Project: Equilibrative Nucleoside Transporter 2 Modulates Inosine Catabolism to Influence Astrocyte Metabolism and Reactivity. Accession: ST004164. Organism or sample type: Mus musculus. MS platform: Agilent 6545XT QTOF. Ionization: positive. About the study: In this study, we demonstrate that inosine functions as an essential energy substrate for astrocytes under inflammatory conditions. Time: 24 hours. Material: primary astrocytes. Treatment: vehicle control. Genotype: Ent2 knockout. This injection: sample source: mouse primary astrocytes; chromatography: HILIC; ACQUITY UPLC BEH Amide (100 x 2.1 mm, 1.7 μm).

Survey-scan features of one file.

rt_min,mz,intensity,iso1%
10.21,108.044,3.5e2,-
10.24,111.044,2.9e2,-
10.25,153.091,4.9e2,-
10.27,152.070,3.9e2,-
10.29,100.076,4.0e2,-
10.30,430.160,3.0e2,-
10.31,128.070,3.9e2,-
10.32,116.071,2.5e2,-
10.33,425.362,3.4e2,-
10.34,203.222,3.0e2,-
10.34,136.062,2.9e2,-
10.35,137.097,3.2e2,-
10.36,182.081,4.2e2,-
10.36,101.060,4.0e2,-
10.37,222.112,7.4e2,-
10.38,107.086,3.7e2,-
10.38,195.138,3.4e2,-
10.40,112.076,3.5e2,-
10.41,127.075,3.6e2,-
10.41,137.096,2.7e2,-
10.41,78.985,9.7e2,-
10.41,153.091,3.8e2,-
10.41,70.066,2.8e2,-
10.43,108.044,3.0e2,-
10.44,138.066,3.1e2,-
10.45,123.117,2.4e2,-
10.46,119.087,2.8e2,-
10.48,103.086,5.3e2,-
10.49,425.362,3.7e2,-
10.50,116.071,4.4e2,-
10.51,438.100,3.1e2,-
10.51,123.055,3.0e2,-
10.51,138.951,3.7e2,-
10.51,136.062,3.4e2,-
10.53,156.961,4.0e2,-
10.53,108.044,3.7e2,-
10.54,182.081,3.7e2,-
10.54,337.141,3.4e2,-
10.55,427.377,2.5e2,-
10.56,124.077,4.2e2,-
10.56,142.122,2.8e2,-
10.57,170.117,3.1e2,-
10.58,115.076,3.4e2,-
10.59,107.086,3.6e2,-
10.60,129.102,4.5e2,-
10.60,153.138,3.0e2,-
10.62,136.062,2.9e2,-
10.65,202.105,2.5e2,-
10.67,438.100,3.3e2,-
10.68,183.102,3.0e2,-
10.70,152.070,3.3e2,-
10.71,156.139,4.1e2,-
10.71,121.040,3.4e2,-
10.71,337.141,2.7e2,-
10.71,125.095,3.1e2,-
10.72,111.080,5.9e2,-
10.73,98.975,3.8e2,-
10.73,112.076,3.6e2,-
10.74,107.086,3.8e2,-
10.75,320.873,3.0e2,-
10.76,153.138,3.0e2,-
10.76,119.087,3.2e2,-
10.78,156.961,4.0e2,-
10.78,115.076,3.9e2,-
10.79,267.120,2.5e2,-
10.80,427.376,2.9e2,-
10.80,94.065,2.6e2,-
10.81,79.054,4.0e2,-
10.81,108.044,3.9e2,-
10.81,136.062,3.5e2,-
10.83,202.105,2.9e2,-
10.84,109.064,4.4e2,-
10.84,111.044,2.7e2,-
10.85,113.060,4.7e2,-
10.85,320.873,3.0e2,-
10.86,138.066,3.9e2,-
10.86,129.102,3.7e2,-
10.86,165.054,3.2e2,-
10.86,438.100,3.1e2,-
10.86,121.040,2.8e2,-
10.87,244.932,2.3e2,-
10.88,436.111,3.5e2,-
10.88,115.076,3.3e2,-
10.88,123.055,3.0e2,-
10.88,119.087,2.9e2,-
10.89,138.951,3.6e2,-
10.89,184.073,2.6e2,-
10.90,142.122,2.8e2,-
10.91,195.138,3.8e2,-
10.92,183.101,3.0e2,-
10.93,79.054,3.5e2,-
10.93,382.877,3.0e2,-
10.94,127.075,3.7e2,-
10.94,202.105,2.4e2,-
10.95,116.071,2.9e2,-
10.96,124.076,3.2e2,-
10.96,125.096,3.0e2,-
10.96,320.873,2.9e2,-
10.98,70.065,3.2e2,-
11.01,436.090,6.1e2,-
